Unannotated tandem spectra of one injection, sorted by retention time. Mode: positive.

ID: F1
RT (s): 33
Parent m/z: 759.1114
Ion m/z;I(rel)
121.0639;300
138.0914;315
393.9697;20
475.9953;34
477.9896;33
539.9951;40
558.0189;40
621.9417;23
622.0289;999
623.0316;147

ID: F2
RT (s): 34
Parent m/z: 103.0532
Ion m/z;I(rel)
77.0365;19
81.0318;19
84.9607;24
86.0608;25
95.0494;20
103.0542;999

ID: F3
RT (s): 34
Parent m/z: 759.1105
Ion m/z;I(rel)
121.0645;242
122.0697;42
138.0917;410
139.0937;64
243.9396;21
267.9403;23
477.9839;28
540.0030;56
558.0117;53
621.9408;26
622.0286;999
623.0308;152

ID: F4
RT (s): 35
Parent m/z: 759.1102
Ion m/z;I(rel)
121.0639;257
122.0662;34
138.0909;377
139.0937;33
285.9532;20
289.9442;40
292.9272;20
415.9677;24
477.9922;29
540.0032;34
558.0072;23
622.0275;999
623.0305;159
624.0294;21

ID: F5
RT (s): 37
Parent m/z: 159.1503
Ion m/z;I(rel)
86.0944;106
99.0458;55
106.9923;60
111.9678;62
113.9655;60
116.0640;94
116.9648;60
125.0024;74
128.9496;191
134.9899;60
142.1216;667
143.1167;183
146.9628;60
159.1468;999

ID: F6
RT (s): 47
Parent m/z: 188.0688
Ion m/z;I(rel)
84.9596;128
97.0086;52
115.9727;71
122.0899;93
128.0378;66
129.0542;64
130.0842;81
141.1041;106
146.9602;91
166.0848;110
177.9786;110
179.0405;83
181.9527;221
188.0656;999

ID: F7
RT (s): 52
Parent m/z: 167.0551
Ion m/z;I(rel)
103.0540;27
120.0803;999
121.0837;126
131.0486;25
149.0592;35

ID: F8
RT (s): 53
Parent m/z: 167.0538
Ion m/z;I(rel)
120.0803;999
121.0834;115
131.0494;35
149.0597;39
167.0574;34

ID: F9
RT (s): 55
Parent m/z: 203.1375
Ion m/z;I(rel)
97.0319;81
100.0732;71
102.9470;50
123.0438;35
132.1023;145
133.1033;37
147.0388;46
156.0187;48
156.0661;71
156.1366;999
157.1404;262
162.0813;55
170.0342;35
185.1290;90

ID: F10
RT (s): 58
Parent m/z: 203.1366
Ion m/z;I(rel)
82.0591;54
100.0745;47
120.0814;73
132.1022;320
135.0573;63
145.0878;74
153.9523;48
156.1374;999
157.1392;195
174.0612;71
178.9770;48
184.0974;45
185.0415;50
203.1402;206

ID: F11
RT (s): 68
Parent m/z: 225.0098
Ion m/z;I(rel)
77.0600;111
85.0633;72
89.0569;65
103.0374;129
104.0784;65
121.0489;62
146.0597;132
151.0978;80
159.9676;70
163.0926;305
179.0743;93
181.1376;65
209.1022;999
215.0723;62

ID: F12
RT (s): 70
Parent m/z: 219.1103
Ion m/z;I(rel)
83.0093;93
90.0508;330
98.0228;85
130.0504;254
132.1002;165
148.0590;292
151.0250;97
154.9285;102
159.0190;93
177.0376;102
184.1068;106
194.9994;93
217.1039;999
219.1097;504

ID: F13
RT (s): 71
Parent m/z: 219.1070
Ion m/z;I(rel)
84.0463;189
91.1290;105
119.0879;155
130.0504;220
131.9881;124
144.9987;105
148.0571;365
163.0291;96
175.0270;114
176.1104;87
194.9960;164
195.1114;90
217.1009;999
219.1087;944

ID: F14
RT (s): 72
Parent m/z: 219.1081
Ion m/z;I(rel)
130.0497;141
147.0112;48
148.0590;104
167.0342;70
172.0762;70
172.1369;91
200.0663;48
206.0083;75
217.0332;61
217.1049;999
219.1083;581

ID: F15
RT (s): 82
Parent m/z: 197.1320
Ion m/z;I(rel)
90.0627;824
111.0968;799
133.0874;999
133.9551;649
151.9623;525
153.1310;599
156.9725;599
162.0495;675
179.0855;425
182.0210;450
192.9991;574

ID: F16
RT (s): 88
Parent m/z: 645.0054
Ion m/z;I(rel)
219.0263;999
237.1268;657
266.2472;578
290.9412;473
315.0285;789
426.0532;736
484.1634;447
504.9249;500
505.7393;447
524.0685;526
541.3774;631
581.7991;526
633.0458;631
643.2553;972

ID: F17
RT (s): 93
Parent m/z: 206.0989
Ion m/z;I(rel)
115.0521;31
117.0581;58
118.0650;96
132.0835;99
143.0696;47
144.0765;81
146.0590;485
159.0869;78
160.0946;37
163.9428;34
170.0614;61
188.0697;999
189.0751;143
200.9903;32

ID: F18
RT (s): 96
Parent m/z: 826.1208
Ion m/z;I(rel)
146.0617;154
188.0691;241
189.0721;85
205.0968;249
206.1045;133
249.0613;110
267.9439;66
358.9960;70
456.0628;63
501.7257;70
540.0202;63
558.0277;63
622.0254;999
623.0295;106

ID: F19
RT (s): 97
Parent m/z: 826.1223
Ion m/z;I(rel)
146.0573;98
188.0703;166
197.0793;54
205.1000;113
245.9321;61
477.9883;55
540.0120;58
598.6945;57
621.9395;84
622.0280;999
623.0356;156
624.0393;65
697.0670;57
756.5095;55

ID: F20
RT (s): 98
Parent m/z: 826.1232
Ion m/z;I(rel)
187.1228;34
188.0677;157
205.0968;316
206.0999;59
227.0786;49
243.9422;38
289.9392;55
355.8026;33
426.9760;40
456.0034;39
558.0242;61
619.8839;35
622.0327;999
623.0429;88

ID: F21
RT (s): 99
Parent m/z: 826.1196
Ion m/z;I(rel)
188.0724;119
205.0958;492
206.1021;74
331.9524;56
333.9543;32
361.8551;30
431.4131;37
462.7326;34
477.9897;63
540.0071;87
558.0166;36
622.0309;999
623.0336;192
624.0342;56

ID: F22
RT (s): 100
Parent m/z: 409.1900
Ion m/z;I(rel)
118.0666;220
146.0592;197
159.0902;94
166.0721;84
188.0700;999
202.0014;149
205.1003;414
206.1036;262
227.0722;84
247.8744;91
317.1961;91
339.2206;84
362.0700;113
398.0755;87

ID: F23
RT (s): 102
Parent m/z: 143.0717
Ion m/z;I(rel)
111.0092;160
113.9598;142
115.0555;142
117.0695;240
121.9689;148
131.9685;111
143.0702;999

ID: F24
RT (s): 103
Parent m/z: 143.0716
Ion m/z;I(rel)
84.0767;147
85.0627;199
97.9678;122
102.9584;211
113.9649;359
115.9766;102
117.0573;602
126.0936;250
131.0138;192
131.9634;115
131.9752;154
143.0716;999

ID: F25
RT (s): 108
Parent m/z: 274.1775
Ion m/z;I(rel)
118.0894;320
121.0342;330
129.0998;999
157.0973;480
180.0807;260
202.9606;270
204.9319;190
214.9909;220
231.0825;320
231.1070;170
245.0327;230
246.0448;240
258.0793;230

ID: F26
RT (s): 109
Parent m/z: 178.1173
Ion m/z;I(rel)
117.9348;274
119.0486;999
128.9876;129
141.9338;209
148.9732;201
150.0143;193
153.0827;250
157.0560;250
159.0077;153
167.0222;218

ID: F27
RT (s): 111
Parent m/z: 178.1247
Ion m/z;I(rel)
97.9910;115
99.0766;52
119.0471;172
120.0260;83
123.0751;89
136.9290;83
168.0985;66
178.1238;999

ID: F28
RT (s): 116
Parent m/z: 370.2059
Ion m/z;I(rel)
81.0680;168
87.0450;115
120.0843;90
122.0234;90
122.0636;84
131.0799;87
132.0663;124
167.0401;99
225.0586;87
240.1498;87
261.1275;168
329.3516;87
331.0672;214
370.2083;999

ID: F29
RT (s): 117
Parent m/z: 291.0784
Ion m/z;I(rel)
109.0278;99
119.0456;75
123.9619;75
132.0642;77
134.0506;88
137.0458;80
140.0540;97
178.0812;88
195.0536;72
273.0879;97
283.0347;83
289.0894;406
289.1774;116
291.0803;999

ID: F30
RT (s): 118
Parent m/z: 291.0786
Ion m/z;I(rel)
148.0562;90
148.9880;97
173.0270;188
177.0462;201
195.0275;90
207.0550;151
221.0690;181
228.1404;101
229.0148;97
245.9914;90
248.9602;117
265.0361;94
289.0898;838
291.0817;999

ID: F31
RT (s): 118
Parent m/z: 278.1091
Ion m/z;I(rel)
120.0772;175
145.0150;131
171.0845;155
181.9616;121
199.0910;131
208.1106;175
211.0012;252
213.9259;131
215.0726;194
217.0766;136
235.1504;184
257.1450;199
276.1124;999
278.1104;655

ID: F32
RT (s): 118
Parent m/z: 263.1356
Ion m/z;I(rel)
86.0957;23
239.0241;23
261.1306;999
263.1368;370

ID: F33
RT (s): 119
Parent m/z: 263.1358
Ion m/z;I(rel)
261.1313;999
263.1352;235

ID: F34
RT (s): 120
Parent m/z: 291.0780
Ion m/z;I(rel)
133.0193;184
145.0249;65
159.0292;71
165.0564;78
172.1407;63
195.0507;65
201.1228;154
223.0128;74
231.0804;119
232.0871;69
249.0469;93
265.0945;128
289.0898;876
291.0819;999

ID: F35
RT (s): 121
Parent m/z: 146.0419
Ion m/z;I(rel)
87.0460;191
104.0055;241
104.0307;404
112.0176;191
113.0354;333
119.9923;205
122.0174;156
126.0424;503
133.0346;730
135.0487;170
142.0455;205
146.0425;999

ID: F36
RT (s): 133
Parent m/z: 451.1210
Ion m/z;I(rel)
138.0977;65
177.0043;49
187.1106;55
213.1240;74
239.0547;47
317.1241;81
321.1051;55
330.1247;55
331.1782;95
332.1789;70
337.1091;54
449.1541;68
449.1870;52
451.1209;999

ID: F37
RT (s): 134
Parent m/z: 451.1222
Ion m/z;I(rel)
160.0650;59
167.0316;77
187.1060;72
213.1259;64
237.0792;55
246.0729;57
251.0863;79
322.1284;63
331.1748;97
383.0837;72
408.3466;75
449.2018;82
449.2716;64
451.1217;999

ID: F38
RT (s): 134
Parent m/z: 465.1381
Ion m/z;I(rel)
209.1219;69
248.9847;57
283.1017;54
283.1682;126
307.0429;61
351.0695;66
353.8559;74
370.7230;71
371.1661;64
421.1195;57
445.6840;62
462.2082;128
463.1856;55
465.1364;999

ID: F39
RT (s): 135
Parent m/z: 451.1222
Ion m/z;I(rel)
151.0402;108
163.0280;173
213.1214;102
219.1110;149
230.0838;102
250.0019;105
254.0809;139
261.1279;105
267.1079;129
308.0933;119
321.0765;105
321.1237;450
329.1268;132
451.1204;999

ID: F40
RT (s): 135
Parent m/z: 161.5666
Ion m/z;I(rel)
100.9877;78
105.0194;66
113.0370;233
119.0003;202
122.0392;66
125.0275;62
126.0424;254
127.0391;54
135.0485;272
139.0508;851
145.0142;134
146.9830;76
148.0560;999
149.0619;118

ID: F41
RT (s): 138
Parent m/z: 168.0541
Ion m/z;I(rel)
77.9232;71
88.0207;43
100.0277;37
114.9672;31
117.0430;50
124.9895;30
126.0417;87
139.0497;136
146.0447;35
148.0558;209
149.0187;29
155.9740;33
163.0254;27
168.0546;999

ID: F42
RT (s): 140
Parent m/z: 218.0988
Ion m/z;I(rel)
97.0632;276
109.0352;124
115.0762;177
115.9222;168
122.0413;543
146.9978;282
161.0653;205
166.9744;174
170.0698;999
171.0319;313
179.0170;273
189.0458;220
195.0616;118
207.0505;456

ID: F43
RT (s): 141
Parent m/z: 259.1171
Ion m/z;I(rel)
84.9587;54
102.0592;71
155.1186;69
171.0339;75
173.0614;54
189.0392;52
202.0562;73
217.0618;52
229.1562;73
235.0489;102
241.9102;58
253.0292;98
257.0534;54
259.1151;999

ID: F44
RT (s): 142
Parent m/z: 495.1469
Ion m/z;I(rel)
124.0761;37
217.1374;38
239.0882;72
257.0592;48
269.1240;49
273.1664;37
313.0682;47
375.1963;148
376.2087;39
429.1689;41
479.2207;34
482.3856;34
493.1871;51
495.1498;999

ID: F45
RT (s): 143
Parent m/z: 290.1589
Ion m/z;I(rel)
121.0641;874
122.0686;106
129.0993;70
142.0881;68
143.1166;106
156.0849;62
169.0968;999
170.1017;178
188.0777;76
208.1294;64
229.1142;64
281.1837;93
288.1382;102
290.1577;487

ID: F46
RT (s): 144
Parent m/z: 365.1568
Ion m/z;I(rel)
155.0782;14
178.1365;32
191.0654;14
207.0494;14
236.1204;12
247.0430;11
265.0403;12
275.1169;12
277.0919;15
316.7284;11
319.1386;13
363.1193;22
363.1631;406
365.1561;999

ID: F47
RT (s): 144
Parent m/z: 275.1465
Ion m/z;I(rel)
85.0699;82
121.0666;62
129.1033;89
133.0149;92
162.0531;95
174.1124;79
183.0822;72
201.1318;79
204.1263;95
228.0908;82
231.1104;69
250.1320;82
259.1099;128
275.1465;999

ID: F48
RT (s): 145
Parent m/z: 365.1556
Ion m/z;I(rel)
305.1568;127
363.1627;999
365.1581;446

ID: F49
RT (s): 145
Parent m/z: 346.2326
Ion m/z;I(rel)
89.0592;411
90.0619;30
133.0850;398
134.0895;36
177.1114;180
178.1149;23
183.0781;62
221.1384;51
239.1483;35
283.1740;31
327.2006;999
328.2042;275
329.2065;45
344.2275;54

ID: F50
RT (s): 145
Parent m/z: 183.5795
Ion m/z;I(rel)
113.9610;58
119.0012;47
123.0839;40
126.0440;160
139.0505;342
140.0515;29
145.0149;46
148.0574;205
159.9693;46
161.0127;34
161.0639;999
163.0277;217
164.0306;34
181.0398;109

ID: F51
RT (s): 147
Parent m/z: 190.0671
Ion m/z;I(rel)
105.0286;26
126.0447;146
135.0420;25
137.1133;26
140.0604;26
144.0448;60
146.0418;39
148.0521;62
160.9403;29
161.0645;223
163.0288;27
168.0371;32
177.0311;26
190.0677;999

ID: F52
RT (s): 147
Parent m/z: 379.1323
Ion m/z;I(rel)
163.0285;22
207.0521;51
221.0694;38
223.0715;23
251.0792;27
253.0872;29
265.1035;41
277.0963;51
319.1363;192
320.1421;27
321.1395;35
377.1409;999
377.2161;25
379.1324;693

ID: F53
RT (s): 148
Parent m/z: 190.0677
Ion m/z;I(rel)
81.0706;69
95.0578;74
116.0464;87
116.9604;67
117.0361;67
135.0498;77
139.0480;428
145.0130;128
152.0575;131
161.0634;758
163.0654;72
169.0506;90
178.0501;97
190.0681;999

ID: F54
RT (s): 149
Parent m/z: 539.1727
Ion m/z;I(rel)
145.0270;32
190.0504;53
197.0550;28
231.1168;40
239.0899;54
259.0816;33
313.6952;28
331.1733;29
375.1953;34
391.0083;29
419.2272;84
437.2307;67
537.1907;75
539.1715;999

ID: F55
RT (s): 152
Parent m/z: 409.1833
Ion m/z;I(rel)
120.0766;9
125.0960;11
133.1013;9
141.0693;9
174.1513;8
183.0331;9
207.0532;11
278.1015;9
308.1856;10
346.1280;8
373.1810;10
384.1872;10
407.1879;305
409.1838;999

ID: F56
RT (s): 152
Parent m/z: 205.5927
Ion m/z;I(rel)
116.9964;30
126.0433;25
139.0535;144
143.8934;33
145.0196;157
148.0574;191
160.0602;29
161.0646;594
162.0674;52
163.0264;161
181.0455;109
183.0783;999
184.0803;132
189.0457;206

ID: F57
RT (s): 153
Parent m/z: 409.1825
Ion m/z;I(rel)
349.1816;88
407.1894;999
409.1834;723

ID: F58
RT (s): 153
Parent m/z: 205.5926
Ion m/z;I(rel)
100.9903;65
119.0012;36
126.0450;89
139.0515;213
145.0166;155
148.0546;121
152.0615;62
161.0641;737
163.0266;165
181.0383;78
183.0769;999
189.0437;121

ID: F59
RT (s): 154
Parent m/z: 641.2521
Ion m/z;I(rel)
89.0593;182
133.0850;180
156.0112;129
177.1131;82
221.1366;29
271.0312;114
283.1747;21
371.2274;999
372.2290;152
373.2316;23

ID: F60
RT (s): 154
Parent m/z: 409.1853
Ion m/z;I(rel)
349.1825;107
350.1851;21
407.1881;999
409.1870;109

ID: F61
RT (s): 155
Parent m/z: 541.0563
Ion m/z;I(rel)
108.0451;23
156.0106;411
157.0152;22
270.9849;25
271.0308;999
272.0337;155
273.0287;95
459.2776;46

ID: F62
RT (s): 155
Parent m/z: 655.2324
Ion m/z;I(rel)
89.0584;218
103.0373;90
133.0833;100
147.0643;73
156.0124;339
177.1141;81
235.1139;60
271.0316;765
273.0243;70
283.1802;75
385.2058;999
386.2101;308
387.2271;75
631.6996;60

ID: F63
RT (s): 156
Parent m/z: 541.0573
Ion m/z;I(rel)
156.0111;619
157.0159;49
162.0346;29
213.1283;30
241.0385;42
269.0937;45
271.0315;999
272.0340;147
273.0226;129
370.0567;41
411.1422;35
459.2820;116
463.2710;36
494.1823;35

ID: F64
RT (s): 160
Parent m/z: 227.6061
Ion m/z;I(rel)
89.0596;52
139.0507;89
145.0155;155
148.0569;76
161.0654;364
163.0271;211
174.0686;45
181.0384;185
183.0791;602
189.0430;102
205.0902;999
206.0899;39
207.0539;307
225.0595;74

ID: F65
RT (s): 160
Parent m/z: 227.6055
Ion m/z;I(rel)
119.0013;141
126.0446;126
139.0502;167
145.0142;187
148.0538;85
161.0659;622
163.0282;610
181.0366;218
183.0773;842
189.0420;268
196.0867;94
205.0900;999
207.0548;591
225.0647;107

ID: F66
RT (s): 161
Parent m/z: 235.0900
Ion m/z;I(rel)
89.0600;117
138.0304;174
139.0484;106
146.0438;84
147.0356;313
160.0467;160
161.0647;210
174.0721;95
183.0779;174
203.0760;93
204.0720;86
205.0156;164
205.0919;210
235.0929;999

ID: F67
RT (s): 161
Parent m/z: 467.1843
Ion m/z;I(rel)
129.0964;45
208.0661;29
227.0983;39
229.0685;39
251.0826;70
316.6803;45
373.1393;32
379.1616;33
395.4613;30
407.1825;65
409.1560;33
447.5425;34
465.1919;478
467.1854;999

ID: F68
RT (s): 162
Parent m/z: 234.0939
Ion m/z;I(rel)
121.0694;66
137.0909;58
139.0561;210
146.0424;74
148.0583;144
161.0650;384
174.0692;95
182.0613;70
183.0770;219
203.0810;80
204.0412;72
205.0882;256
207.0553;147
234.0943;999

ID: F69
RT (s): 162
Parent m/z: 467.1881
Ion m/z;I(rel)
88.9749;23
149.0610;24
233.0665;25
263.1333;24
265.0894;29
301.0988;32
335.1551;23
349.1890;76
350.1844;25
407.1877;154
465.1310;50
465.1948;999
465.2641;23
467.1902;650

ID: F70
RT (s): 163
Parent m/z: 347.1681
Ion m/z;I(rel)
106.0448;19
116.0713;27
135.0178;19
160.0545;18
172.8201;19
230.1425;18
282.1150;18
324.0129;31
329.1330;25
330.0764;19
337.8929;19
344.0787;25
345.1580;31
347.1668;999

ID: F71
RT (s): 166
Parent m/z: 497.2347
Ion m/z;I(rel)
495.2406;120
497.2354;999

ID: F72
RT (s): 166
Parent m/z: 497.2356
Ion m/z;I(rel)
437.2345;120
495.2402;999
497.2360;984

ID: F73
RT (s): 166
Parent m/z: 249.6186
Ion m/z;I(rel)
139.0519;75
145.0151;101
148.0577;108
161.0634;443
163.0268;216
174.0745;104
181.0372;125
183.0782;432
189.0457;218
205.0916;368
207.0537;580
225.0659;114
227.1040;999
233.0677;405

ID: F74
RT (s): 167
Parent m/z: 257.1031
Ion m/z;I(rel)
89.0602;134
103.0728;152
146.0372;162
147.0372;594
160.9895;245
161.0471;126
182.0586;159
183.0714;131
203.0751;192
204.0709;159
205.0965;129
235.0952;210
249.0392;154
257.1029;999

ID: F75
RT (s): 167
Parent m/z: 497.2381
Ion m/z;I(rel)
437.2356;99
438.2400;28
495.2413;999
497.2387;134

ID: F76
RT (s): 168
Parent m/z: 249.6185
Ion m/z;I(rel)
89.0573;107
126.0431;105
139.0497;208
145.0138;207
152.0602;125
161.0635;224
163.0267;262
181.0361;201
189.0370;105
205.0925;522
207.0540;332
225.0665;236
227.1043;999
233.0721;207

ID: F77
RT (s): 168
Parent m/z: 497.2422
Ion m/z;I(rel)
437.2365;103
438.2378;26
495.2407;999
497.2418;93

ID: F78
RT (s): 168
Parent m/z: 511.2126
Ion m/z;I(rel)
137.0552;39
228.0656;26
251.0822;51
257.1118;28
281.0865;26
313.1844;29
339.0330;28
393.2089;62
429.1374;28
451.2118;93
452.2139;32
491.2591;30
509.2216;999
511.2119;702

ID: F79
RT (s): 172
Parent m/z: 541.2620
Ion m/z;I(rel)
207.0528;6
271.1243;7
481.2612;17
539.2684;293
541.2625;999

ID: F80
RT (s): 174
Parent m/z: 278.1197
Ion m/z;I(rel)
89.0602;204
120.0787;298
139.0520;182
145.0172;196
147.0396;213
168.0537;221
174.0719;170
179.0029;148
181.0684;199
207.0573;240
218.0980;141
227.1107;160
249.1148;160
278.1203;999

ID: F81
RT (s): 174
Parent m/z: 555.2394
Ion m/z;I(rel)
295.1446;35
384.0976;37
407.7936;44
419.2114;40
433.1746;34
440.7340;48
495.2466;73
496.2584;35
499.2019;41
518.2745;38
540.2344;46
553.1838;52
553.2483;578
555.2398;999

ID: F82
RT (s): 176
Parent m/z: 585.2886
Ion m/z;I(rel)
255.1038;6
394.0482;5
460.0633;6
497.8353;5
508.4855;5
551.0571;6
567.0921;6
569.3065;6
583.1911;7
583.2950;95
585.2886;999

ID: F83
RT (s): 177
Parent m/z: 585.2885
Ion m/z;I(rel)
231.0786;7
248.0483;13
375.1504;7
389.1840;9
525.2796;10
526.2944;7
583.2926;327
585.2877;999

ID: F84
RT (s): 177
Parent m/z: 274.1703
Ion m/z;I(rel)
80.0547;243
89.0594;999
102.0681;281
111.0734;87
124.0780;173
133.0850;970
134.0883;154
146.0944;112
151.0970;70
155.0992;190
168.1054;67
177.1128;529
221.1362;160
274.1695;58

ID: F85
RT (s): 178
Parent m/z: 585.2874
Ion m/z;I(rel)
525.2891;105
526.2927;30
583.2932;999
585.2898;235

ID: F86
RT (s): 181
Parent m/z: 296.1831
Ion m/z;I(rel)
80.0545;149
87.0428;51
89.0594;999
90.0619;46
102.0672;149
111.0733;48
124.0810;232
133.0846;880
134.0905;74
146.0937;123
155.0988;129
177.1128;383
199.1276;57
221.1382;87

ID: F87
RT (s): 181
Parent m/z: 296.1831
Ion m/z;I(rel)
80.0539;166
89.0593;999
90.0628;40
102.0671;264
111.0719;55
124.0809;267
133.0853;963
134.0888;36
146.0933;76
155.0988;191
164.1058;42
177.1120;333
199.1235;40
221.1382;47

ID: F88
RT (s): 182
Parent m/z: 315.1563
Ion m/z;I(rel)
89.0585;27
145.0185;23
189.0416;26
196.0868;29
205.0913;24
207.0520;49
218.0994;23
233.0685;61
240.1125;25
249.1179;25
251.0793;60
277.0952;61
293.1453;118
315.1563;999

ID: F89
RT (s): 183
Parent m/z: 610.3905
Ion m/z;I(rel)
89.0592;227
133.0849;247
177.1120;88
221.1381;30
591.3591;465
592.3606;130
593.3658;29
608.3852;999
610.3902;67

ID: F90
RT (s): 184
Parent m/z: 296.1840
Ion m/z;I(rel)
80.0539;254
87.0427;48
89.0602;999
90.0629;91
91.0738;61
102.0681;174
111.0693;62
124.0801;183
133.0846;698
134.0870;136
146.0932;143
155.1017;177
168.1067;69
177.1101;283

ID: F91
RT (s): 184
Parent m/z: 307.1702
Ion m/z;I(rel)
89.0611;107
124.0741;137
133.0824;155
136.0753;563
138.0904;571
152.0695;147
164.0708;999
165.0741;105
166.0832;183
182.0833;243
188.1005;88
289.1526;318
290.1584;111
305.1600;183

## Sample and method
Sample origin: Homo sapiens
Instrument: maXis impact HD
Material: stool (fecal swab)
Extract: 90% ethanol-water
Method: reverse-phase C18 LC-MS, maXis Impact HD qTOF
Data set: American Gut Phase 1 - Metabolomics
Accession: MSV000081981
